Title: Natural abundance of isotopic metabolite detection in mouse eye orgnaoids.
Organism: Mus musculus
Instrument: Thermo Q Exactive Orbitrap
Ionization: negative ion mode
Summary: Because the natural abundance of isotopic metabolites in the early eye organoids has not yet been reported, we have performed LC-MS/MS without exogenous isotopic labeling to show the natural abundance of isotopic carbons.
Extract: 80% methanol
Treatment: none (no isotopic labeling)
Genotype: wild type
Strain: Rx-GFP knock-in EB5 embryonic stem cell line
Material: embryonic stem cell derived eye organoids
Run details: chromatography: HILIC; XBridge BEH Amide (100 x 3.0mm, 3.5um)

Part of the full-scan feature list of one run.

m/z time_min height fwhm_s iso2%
551.3270 7.10 9.3e4 13 -
305.9766 7.10 8.6e4 38 -
381.4874 7.10 8.3e4 32 -
426.9881 7.10 8.0e4 30 -
437.4863 7.10 7.5e4 25 -
445.9876 7.10 7.4e4 13 -
515.3262 7.10 6.7e4 13 -
660.6645 7.10 6.3e4 10 -
783.0132 7.10 6.0e4 17 -
730.6727 7.10 5.9e4 28 -
675.6734 7.10 5.6e4 17 -
676.3395 7.10 5.3e4 22 -
359.9785 7.10 4.6e4 30 -
434.4907 7.10 4.6e4 35 -
244.0968 7.10 4.5e4 22 -
412.9815 7.10 3.8e4 20 -
496.3276 7.10 3.7e4 23 -
698.6657 7.10 3.7e4 38 -
301.9825 7.13 2.6e5 40 -
246.9820 7.13 1.6e5 40 -
694.0053 7.13 1.5e5 40 -
357.9815 7.13 1.5e5 40 -
383.4847 7.13 1.3e5 27 -
407.9896 7.13 1.2e5 22 -
488.4920 7.13 1.1e5 27 -
127.9434 7.13 1.1e5 43 -
384.4830 7.13 9.9e4 23 -
489.4903 7.13 9.2e4 37 -
840.0120 7.13 8.4e4 18 -
332.4782 7.13 8.2e4 30 -
411.9831 7.13 8.2e4 27 -
445.3210 7.13 8.0e4 12 -
500.9869 7.13 7.6e4 12 -
427.6538 7.13 7.5e4 15 -
658.0022 7.13 7.3e4 22 -
438.4848 7.13 7.0e4 22 -
466.9833 7.13 6.8e4 38 -
642.3325 7.13 6.7e4 15 -
785.0088 7.13 5.6e4 30 -
642.9979 7.13 5.6e4 35 -
479.9920 7.13 5.0e4 13 -
433.4926 7.13 4.6e4 20 -
839.5118 7.13 4.5e4 7 -
443.9903 7.13 4.4e4 30 -
410.6516 7.13 4.2e4 12 -
679.0015 7.13 3.8e4 39 -
766.6758 7.13 3.8e4 10 -
358.9801 7.15 1.1e5 38 -
481.9876 7.15 6.7e4 15 -
661.3305 7.15 5.4e4 18 -
428.9857 7.15 5.2e4 28 -
553.9911 7.15 5.0e4 12 -
462.3236 7.15 4.9e4 30 -
802.0097 7.15 4.5e4 20 -
840.6771 7.15 4.2e4 13 -
519.9860 7.15 4.0e4 28 -
483.3199 7.15 3.8e4 8 -
820.3446 7.15 3.8e4 17 -
838.7620 7.15 3.4e4 12 -
89.9701 7.18 6.4e5 50 -
89.0040 7.18 5.1e5 21 -
125.9463 7.18 2.7e5 43 -
74.9403 7.18 2.5e5 43 -
464.9863 7.18 1.5e5 25 -
696.0032 7.18 1.5e5 30 -
91.9672 7.18 1.2e5 42 -
659.9991 7.18 9.1e4 23 -
835.3477 7.18 8.7e4 7 -
587.9957 7.18 5.6e4 22 -
764.6797 7.18 4.8e4 22 -
588.6622 7.18 4.4e4 17 -
543.4914 7.18 3.5e4 22 -
128.0111 7.21 3.1e5 20 -
123.9492 7.21 2.8e5 50 -
694.6717 7.21 1.4e5 42 -
836.0146 7.21 1.4e5 25 -
130.0081 7.21 1.0e5 26 -
517.3237 7.21 8.5e4 25 -
836.6829 7.21 8.5e4 32 -
838.6802 7.21 8.3e4 35 -
216.1062 7.21 6.6e4 23 -
657.3350 7.21 6.3e4 8 -
260.0961 7.21 4.8e4 12 -
623.3305 7.21 4.2e4 22 -
157.0616 7.21 3.9e4 25 -
174.0595 7.21 3.8e4 17 -
162.0231 7.21 3.7e4 12 -
186.1136 7.21 3.7e4 48 -
108.0295 7.24 1.9e5 13 -
203.0423 7.24 1.6e5 48 -
487.4941 7.24 6.0e4 33 -
127.9961 7.24 4.7e4 8 -
257.9941 7.26 5.8e5 6 -
235.0721 7.26 5.3e5 8 -
96.9229 7.26 4.1e5 11 -
134.8835 7.26 3.2e5 8 -
226.9682 7.26 2.4e5 6 -
149.0550 7.29 7.0e5 62 -
223.0498 7.29 5.1e5 8 -
150.0421 7.29 4.9e5 24 -
